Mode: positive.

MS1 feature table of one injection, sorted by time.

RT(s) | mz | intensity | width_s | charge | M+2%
220 | 154.993 | 1.2e1 | 5 | - | -
220 | 112.020 | 9.9e0 | 4 | - | -
220 | 112.959 | 8.1e0 | 4 | - | -
221 | 467.125 | 5.4e1 | 4 | - | -
221 | 186.959 | 3.0e1 | 8 | - | -
221 | 115.965 | 9.1e0 | 5 | - | -
222 | 655.196 | 2.2e1 | 2 | - | -
222 | 147.044 | 2.0e1 | 4 | - | -
223 | 130.967 | 4.2e1 | 11 | - | -
223 | 437.205 | 1.5e1 | 4 | - | -
223 | 117.958 | 8.0e0 | 2 | - | -
224 | 113.967 | 5.8e1 | 12 | - | -
224 | 186.961 | 2.8e1 | 6 | - | -
225 | 128.953 | 5.4e1 | 11 | - | -
225 | 158.007 | 2.1e1 | 10 | - | -
225 | 420.251 | 1.3e1 | 5 | - | -
226 | 452.165 | 1.5e1 | 2 | - | -
226 | 114.970 | 1.5e1 | 9 | - | -
226 | 100.510 | 8.1e0 | 11 | - | -
227 | 114.974 | 1.0e1 | 7 | - | -
227 | 117.937 | 8.7e0 | 6 | - | -
228 | 111.018 | 2.5e1 | 5 | - | -
228 | 597.159 | 2.9e1 | 7 | - | -
228 | 1215.221 | 2.1e1 | 4 | - | -
228 | 112.016 | 1.4e1 | 14 | - | -
228 | 169.984 | 1.0e1 | 4 | - | -
229 | 579.147 | 2.9e1 | 5 | - | -
229 | 110.016 | 8.0e0 | 6 | - | -
229 | 682.087 | 7.4e0 | 4 | - | -
231 | 634.061 | 4.7e1 | 4 | - | -
231 | 408.184 | 2.8e1 | 4 | - | -
231 | 407.167 | 2.1e1 | 5 | - | -
231 | 115.963 | 1.2e1 | 5 | - | -
231 | 1163.260 | 1.1e1 | 6 | - | -
231 | 338.051 | 9.1e0 | 4 | - | -
232 | 607.607 | 2.8e1 | 2 | - | -
232 | 186.959 | 2.4e1 | 6 | - | -
232 | 609.114 | 2.0e1 | 3 | - | -
232 | 339.555 | 1.3e1 | 3 | - | -
232 | 339.060 | 1.1e1 | 3 | - | -
233 | 1145.298 | 4.3e1 | 2 | - | -
233 | 128.951 | 3.4e1 | 6 | - | -
233 | 618.068 | 2.4e1 | 4 | - | -
233 | 548.141 | 4.0e1 | 3 | - | -
233 | 1183.236 | 3.2e1 | 2 | 1 | -
235 | 385.137 | 2.3e1 | 3 | - | -
235 | 641.074 | 1.0e1 | 3 | - | -
235 | 209.161 | 3.5e1 | 5 | - | -
235 | 662.073 | 2.3e1 | 3 | - | -
235 | 544.041 | 1.3e1 | 6 | - | -
236 | 633.142 | 5.4e1 | 4 | - | -
236 | 1832.484 | 4.8e1 | 2 | - | -
236 | 667.090 | 4.3e1 | 4 | - | -
236 | 628.169 | 1.9e1 | 3 | - | -
236 | 649.114 | 1.7e1 | 3 | - | -
236 | 663.075 | 1.6e1 | 4 | - | -
236 | 1887.384 | 1.6e1 | 3 | - | -
236 | 664.580 | 1.3e1 | 4 | - | -
236 | 1272.224 | 1.2e1 | 2 | - | -
236 | 451.122 | 1.5e1 | 4 | - | -
236 | 334.041 | 9.1e0 | 3 | - | -
237 | 114.976 | 1.1e1 | 5 | - | -
237 | 130.017 | 1.1e1 | 4 | - | -
238 | 757.228 | 5.9e1 | 4 | 1 | -
238 | 727.218 | 1.5e1 | 5 | - | -
238 | 110.018 | 8.1e0 | 3 | - | -
238 | 145.926 | 7.4e0 | 5 | - | -
238 | 184.993 | 7.3e0 | 4 | - | -
238 | 422.166 | 3.3e1 | 2 | - | -
238 | 115.968 | 1.1e1 | 5 | - | -
239 | 177.059 | 9.1e0 | 3 | - | -
240 | 432.014 | 3.2e1 | 5 | - | -
240 | 725.996 | 1.7e1 | 5 | - | -
240 | 100.508 | 8.1e0 | 7 | - | -
241 | 209.157 | 3.0e1 | 3 | - | -
242 | 435.975 | 4.2e1 | 7 | - | -
242 | 442.139 | 1.3e1 | 3 | - | -
242 | 652.811 | 5.6e1 | 2 | 2 | -
242 | 141.960 | 4.8e1 | 13 | - | -
243 | 113.965 | 5.5e1 | 11 | - | -
243 | 112.018 | 1.1e1 | 3 | - | -
244 | 587.143 | 2.2e1 | 4 | - | -
244 | 548.157 | 1.6e1 | 5 | - | -
245 | 186.958 | 2.7e1 | 7 | - | -
245 | 957.162 | 2.0e1 | 3 | - | -
245 | 435.016 | 1.5e1 | 4 | - | -
245 | 158.008 | 1.2e1 | 5 | - | -
245 | 731.057 | 5.7e1 | 2 | - | -
245 | 728.197 | 2.3e1 | 3 | - | -
245 | 293.067 | 2.2e1 | 4 | - | -
246 | 434.024 | 5.4e1 | 3 | - | -
246 | 145.934 | 1.0e1 | 4 | - | -
246 | 840.089 | 1.7e1 | 4 | - | -
247 | 471.099 | 1.7e1 | 4 | - | -
248 | 151.041 | 4.9e1 | 2 | - | -
248 | 110.023 | 1.1e1 | 3 | - | -
248 | 141.964 | 3.8e1 | 6 | - | -
248 | 159.107 | 2.7e1 | 3 | - | -
248 | 154.997 | 1.5e1 | 12 | - | -
249 | 177.110 | 9.2e0 | 5 | - | -
249 | 1129.338 | 2.3e1 | 4 | - | -
250 | 591.618 | 1.6e1 | 3 | - | -
250 | 900.625 | 8.1e0 | 3 | - | -
250 | 619.083 | 4.6e1 | 4 | - | -
250 | 587.138 | 4.1e1 | 4 | - | -
250 | 1182.226 | 3.8e1 | 3 | - | -
250 | 593.124 | 2.4e1 | 4 | - | -
250 | 618.593 | 1.5e1 | 4 | - | -
250 | 603.114 | 1.3e1 | 4 | - | -
251 | 139.979 | 9.1e0 | 4 | - | -
252 | 181.049 | 5.3e1 | 4 | - | -
252 | 112.019 | 1.6e1 | 3 | - | -
253 | 337.063 | 2.2e1 | 5 | - | -
253 | 186.962 | 2.7e1 | 4 | - | -
253 | 612.161 | 8.1e0 | 3 | - | -
254 | 141.961 | 5.3e1 | 15 | - | -
255 | 117.939 | 9.9e0 | 5 | - | -
255 | 130.005 | 7.5e0 | 5 | - | -
255 | 169.979 | 1.3e1 | 9 | - | -
255 | 114.976 | 1.1e1 | 4 | - | -
256 | 757.222 | 1.8e1 | 4 | - | -
257 | 529.041 | 3.5e1 | 2 | - | -
257 | 594.164 | 2.3e1 | 4 | - | -
257 | 339.079 | 2.0e1 | 3 | - | -
257 | 1244.247 | 6.0e1 | 4 | - | -
257 | 1837.429 | 4.4e1 | 2 | - | -
257 | 618.151 | 2.6e1 | 5 | - | -
257 | 1213.306 | 1.7e1 | 2 | - | -
258 | 651.091 | 5.6e1 | 3 | - | -
258 | 611.153 | 1.6e1 | 4 | - | -
258 | 326.048 | 1.1e1 | 4 | - | -
258 | 139.025 | 1.0e1 | 4 | - | -
259 | 112.019 | 9.2e0 | 2 | - | -
260 | 787.256 | 1.3e1 | 4 | - | -
260 | 117.944 | 9.7e0 | 5 | - | -
260 | 679.362 | 9.1e0 | 3 | - | -
261 | 186.957 | 3.1e1 | 5 | - | -
261 | 815.218 | 1.5e1 | 2 | - | -
261 | 145.928 | 1.3e1 | 5 | - | -
261 | 128.953 | 4.6e1 | 22 | - | -
262 | 111.022 | 3.8e1 | 15 | - | -
263 | 756.201 | 4.8e1 | 3 | - | -
263 | 779.183 | 3.1e1 | 3 | - | -
263 | 105.037 | 2.3e1 | 2 | - | -
264 | 755.187 | 3.3e1 | 3 | - | -
264 | 771.203 | 2.3e1 | 5 | - | -
264 | 761.455 | 2.1e1 | 4 | - | -
264 | 102.092 | 1.5e1 | 4 | - | -
264 | 110.019 | 1.0e1 | 3 | - | -
265 | 840.121 | 2.6e1 | 4 | - | -
265 | 1465.304 | 1.8e1 | 4 | - | -
265 | 1435.312 | 1.4e1 | 3 | - | -
265 | 623.136 | 1.3e1 | 4 | - | -
265 | 842.139 | 1.3e1 | 5 | - | -
265 | 464.140 | 5.0e1 | 3 | - | -
265 | 819.197 | 4.7e1 | 4 | - | -
265 | 1411.396 | 4.6e1 | 3 | - | -
265 | 1305.280 | 2.3e1 | 3 | - | -
265 | 785.190 | 1.6e1 | 3 | - | -
265 | 652.126 | 1.5e1 | 3 | - | -
265 | 803.207 | 1.2e1 | 3 | - | -
266 | 647.161 | 5.4e1 | 4 | - | -
266 | 340.053 | 2.5e1 | 3 | - | -
266 | 663.133 | 2.0e1 | 4 | - | -
266 | 421.073 | 1.0e1 | 4 | - | -
267 | 579.174 | 5.7e1 | 5 | 1 | -
267 | 102.095 | 1.4e1 | 15 | - | -
269 | 736.754 | 2.3e1 | 2 | - | -
269 | 111.982 | 1.7e1 | 4 | - | -
269 | 186.962 | 3.5e1 | 4 | - | -
269 | 154.987 | 1.6e1 | 7 | - | -
269 | 110.022 | 1.3e1 | 6 | - | -
269 | 249.107 | 9.3e0 | 4 | - | -
270 | 128.955 | 4.5e1 | 4 | - | -
270 | 801.233 | 3.1e1 | 3 | - | -
270 | 100.511 | 1.0e1 | 10 | - | -
270 | 536.235 | 1.0e1 | 3 | - | -
271 | 685.151 | 4.9e1 | 3 | - | -
271 | 653.142 | 4.5e1 | 4 | - | -
271 | 577.158 | 2.0e1 | 5 | - | -
271 | 777.114 | 1.4e1 | 3 | - | -
272 | 715.138 | 4.4e1 | 4 | - | -
272 | 279.174 | 5.7e1 | 3 | - | -
272 | 596.174 | 5.1e1 | 6 | - | -
273 | 111.985 | 1.9e1 | 4 | - | -
273 | 580.177 | 1.6e1 | 4 | - | -
273 | 130.011 | 8.1e0 | 3 | - | -
274 | 496.232 | 1.1e1 | 4 | - | -
276 | 186.960 | 3.2e1 | 4 | - | -
276 | 577.170 | 1.7e1 | 4 | - | -
276 | 565.155 | 8.1e0 | 4 | - | -
277 | 112.013 | 2.5e1 | 5 | - | -
277 | 186.962 | 4.1e1 | 18 | - | -
277 | 171.989 | 1.5e1 | 4 | - | -
277 | 158.003 | 1.5e1 | 4 | - | -
278 | 347.174 | 5.0e1 | 2 | - | -
278 | 115.965 | 1.7e1 | 14 | - | -
279 | 193.086 | 1.8e1 | 3 | - | -
279 | 100.508 | 9.1e0 | 10 | - | -
279 | 141.962 | 5.1e1 | 6 | - | -
